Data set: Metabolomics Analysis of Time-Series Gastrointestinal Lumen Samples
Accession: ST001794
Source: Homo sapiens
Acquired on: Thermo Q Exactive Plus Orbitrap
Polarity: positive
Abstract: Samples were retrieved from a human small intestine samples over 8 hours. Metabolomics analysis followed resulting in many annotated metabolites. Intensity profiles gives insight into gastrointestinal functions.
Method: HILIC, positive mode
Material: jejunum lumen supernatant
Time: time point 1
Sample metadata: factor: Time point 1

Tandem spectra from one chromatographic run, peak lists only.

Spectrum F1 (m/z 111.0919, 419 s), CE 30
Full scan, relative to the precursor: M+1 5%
70.0653 / 20%; 111.0919 / 100%

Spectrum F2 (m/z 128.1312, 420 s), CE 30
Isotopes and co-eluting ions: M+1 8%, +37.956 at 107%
99.1077 / 1%; 100.1141 / 2%; 108.0859 / 8%; 109.0922 / 8%; 110.0980 / 1%
128.1312 / 100%

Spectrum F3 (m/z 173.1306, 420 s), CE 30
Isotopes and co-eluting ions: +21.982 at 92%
126.1187 / 14%; 127.1250 / 100%; 173.1306 / 9%

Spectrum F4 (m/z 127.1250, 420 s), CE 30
97.0950 / 1%; 98.1021 / 1%; 99.1077 / 3%; 107.0796 / 7%; 108.0861 / 10%
109.0919 / 3%; 127.1250 / 100%

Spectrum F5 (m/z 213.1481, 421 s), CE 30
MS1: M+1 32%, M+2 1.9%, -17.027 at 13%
95.0493 / 4%; 141.0009 / 10%; 150.0855 / 10%; 151.0918 / 33%; 151.1250 / 4%
152.0978 / 16%; 158.0272 / 7%; 166.1357 / 5%; 167.1421 / 4%; 194.1089 / 27%
195.1150 / 100%; 196.1212 / 42%; 213.1479 / 5%

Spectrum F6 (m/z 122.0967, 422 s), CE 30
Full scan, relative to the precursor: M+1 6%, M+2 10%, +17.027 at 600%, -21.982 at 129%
122.0600 / 8%; 122.0967 / 100%

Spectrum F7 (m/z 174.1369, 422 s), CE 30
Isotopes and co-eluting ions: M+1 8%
127.1250 / 16%; 128.1313 / 100%; 137.0873 / 3%; 174.1376 / 9%

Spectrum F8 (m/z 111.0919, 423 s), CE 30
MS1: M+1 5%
70.0653 / 22%; 111.0919 / 100%

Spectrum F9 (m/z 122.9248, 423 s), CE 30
67.6307 / 90%; 92.6191 / 100%

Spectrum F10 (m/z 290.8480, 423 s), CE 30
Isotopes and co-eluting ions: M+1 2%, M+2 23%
122.9248 / 100%; 206.8865 / 10%

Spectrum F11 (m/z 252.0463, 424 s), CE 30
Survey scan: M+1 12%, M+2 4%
134.1402 / 67%; 175.8807 / 60%; 201.0753 / 100%

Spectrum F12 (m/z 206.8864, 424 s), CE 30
122.9248 / 100%

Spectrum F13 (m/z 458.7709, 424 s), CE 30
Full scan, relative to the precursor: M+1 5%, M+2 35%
122.9248 / 100%; 206.8864 / 55%; 290.8486 / 5%

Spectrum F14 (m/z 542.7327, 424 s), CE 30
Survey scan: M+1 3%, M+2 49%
122.9248 / 100%; 206.8865 / 80%; 290.8479 / 26%

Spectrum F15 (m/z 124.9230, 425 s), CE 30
71.5631 / 81%; 84.0445 / 100%; 89.2612 / 75%; 90.5041 / 95%; 104.5363 / 77%

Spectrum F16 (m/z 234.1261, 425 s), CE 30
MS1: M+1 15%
52.4285 / 83%; 72.3923 / 99%; 77.3022 / 92%; 118.3737 / 81%; 182.6295 / 85%
234.1273 / 100%

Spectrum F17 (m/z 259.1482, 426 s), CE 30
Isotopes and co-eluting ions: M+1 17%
50.6756 / 82%; 56.0721 / 89%; 60.4505 / 80%; 126.8526 / 83%; 204.9270 / 88%
234.4160 / 100%

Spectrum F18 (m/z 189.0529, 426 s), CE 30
189.0528 / 100%

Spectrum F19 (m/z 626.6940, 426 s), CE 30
122.9247 / 100%; 158.8623 / 2%; 206.8864 / 93%; 290.8481 / 68%; 374.8109 / 4%

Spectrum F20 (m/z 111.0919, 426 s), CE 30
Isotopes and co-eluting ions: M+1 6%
70.0653 / 22%; 111.0919 / 100%

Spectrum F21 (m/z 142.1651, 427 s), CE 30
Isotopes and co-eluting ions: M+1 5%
86.0965 / 7%; 96.0525 / 10%; 96.1594 / 100%; 142.1647 / 2%

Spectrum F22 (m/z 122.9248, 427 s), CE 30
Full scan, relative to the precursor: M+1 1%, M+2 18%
53.9138 / 84%; 59.1072 / 86%; 70.1673 / 96%; 108.6500 / 100%

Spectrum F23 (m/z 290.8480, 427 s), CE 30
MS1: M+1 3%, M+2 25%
122.9247 / 100%; 206.8864 / 9%

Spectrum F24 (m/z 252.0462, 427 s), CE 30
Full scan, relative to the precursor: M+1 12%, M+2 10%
51.0390 / 85%; 57.2692 / 86%; 57.4775 / 100%; 69.8267 / 97%; 70.5776 / 90%
71.8709 / 88%; 155.1971 / 97%

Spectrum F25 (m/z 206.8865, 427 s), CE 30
122.9248 / 100%

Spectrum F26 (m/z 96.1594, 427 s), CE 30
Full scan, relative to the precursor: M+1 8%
68.0497 / 16%; 79.0543 / 43%; 81.0574 / 100%; 84.0939 / 11%

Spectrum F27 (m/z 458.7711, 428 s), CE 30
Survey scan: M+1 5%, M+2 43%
122.9248 / 100%; 206.8864 / 58%; 290.8481 / 5%; 304.1797 / 2%

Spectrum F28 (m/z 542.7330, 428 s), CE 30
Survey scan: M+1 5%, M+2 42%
122.9248 / 100%; 206.8865 / 79%; 206.9090 / 3%; 290.8478 / 29%

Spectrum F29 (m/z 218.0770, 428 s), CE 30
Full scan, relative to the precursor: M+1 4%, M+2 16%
95.0492 / 5%; 123.9692 / 3%; 143.9995 / 4%; 145.0015 / 6%; 162.0284 / 5%
179.8755 / 3%; 218.0770 / 100%

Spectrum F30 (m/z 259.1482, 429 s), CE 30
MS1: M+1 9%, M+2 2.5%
50.8761 / 81%; 59.3083 / 58%; 92.8928 / 65%; 103.2271 / 62%; 105.9873 / 70%
202.8427 / 100%

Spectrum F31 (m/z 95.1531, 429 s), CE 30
82.9820 / 51%; 95.1530 / 100%

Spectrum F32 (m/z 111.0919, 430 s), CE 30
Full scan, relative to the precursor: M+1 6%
70.0653 / 22%; 111.0919 / 100%

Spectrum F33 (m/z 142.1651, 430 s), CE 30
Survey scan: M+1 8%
96.1594 / 100%; 122.1705 / 2%

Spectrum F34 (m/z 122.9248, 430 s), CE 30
63.0639 / 92%; 92.8761 / 100%

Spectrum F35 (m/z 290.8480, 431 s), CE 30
122.9248 / 100%; 199.7669 / 6%; 206.8867 / 7%; 232.8103 / 2%

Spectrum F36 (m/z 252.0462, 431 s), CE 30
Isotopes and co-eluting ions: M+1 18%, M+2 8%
94.5460 / 61%; 132.2130 / 60%; 218.4680 / 78%; 230.2692 / 100%

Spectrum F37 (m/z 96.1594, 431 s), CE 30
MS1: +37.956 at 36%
51.0488 / 16%; 53.9032 / 18%; 79.0544 / 38%; 81.0575 / 100%

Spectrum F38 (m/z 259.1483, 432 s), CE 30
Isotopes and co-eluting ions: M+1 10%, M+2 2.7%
110.3744 / 21%; 122.9249 / 100%; 148.9655 / 15%; 201.0376 / 25%; 211.5505 / 20%

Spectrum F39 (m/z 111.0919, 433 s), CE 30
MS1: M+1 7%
70.0653 / 22%; 111.0919 / 100%

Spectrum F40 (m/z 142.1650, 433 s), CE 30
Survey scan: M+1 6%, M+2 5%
53.1909 / 7%; 76.8024 / 7%; 84.9779 / 7%; 86.0966 / 35%; 96.0526 / 28%
96.1596 / 100%; 111.4302 / 7%; 137.3611 / 7%

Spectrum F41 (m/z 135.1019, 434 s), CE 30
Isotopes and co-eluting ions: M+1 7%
87.1942 / 100%

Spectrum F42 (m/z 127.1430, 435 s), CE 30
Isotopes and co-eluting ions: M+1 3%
66.1156 / 6%; 68.1297 / 18%; 127.1431 / 100%

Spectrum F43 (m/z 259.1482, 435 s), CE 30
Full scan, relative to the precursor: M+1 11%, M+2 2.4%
60.7281 / 76%; 69.9931 / 81%; 99.9821 / 100%; 128.0051 / 93%; 129.2088 / 96%

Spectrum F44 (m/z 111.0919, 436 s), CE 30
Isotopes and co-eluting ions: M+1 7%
70.0653 / 22%; 111.0919 / 100%

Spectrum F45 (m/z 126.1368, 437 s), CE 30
65.1093 / 6%; 66.1156 / 5%; 67.1234 / 18%; 68.1298 / 8%; 84.9598 / 1%
126.1368 / 100%

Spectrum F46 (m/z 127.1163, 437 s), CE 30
66.1156 / 37%; 68.1297 / 100%; 127.1144 / 4%

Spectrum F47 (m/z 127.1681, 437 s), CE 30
66.1156 / 36%; 68.1297 / 100%

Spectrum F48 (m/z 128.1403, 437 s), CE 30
66.1156 / 26%; 67.1189 / 30%; 68.1297 / 68%; 69.1330 / 100%

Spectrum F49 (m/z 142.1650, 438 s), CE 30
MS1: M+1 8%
79.8835 / 18%; 86.0963 / 80%; 96.0523 / 100%; 113.9632 / 22%; 142.1642 / 31%

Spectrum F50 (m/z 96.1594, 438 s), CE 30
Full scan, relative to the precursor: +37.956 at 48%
62.0890 / 100%; 79.0544 / 60%; 80.0493 / 16%; 81.0574 / 90%

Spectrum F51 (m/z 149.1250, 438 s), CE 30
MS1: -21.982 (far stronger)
81.0374 / 3%; 105.0334 / 4%; 121.0284 / 4%; 149.1250 / 100%
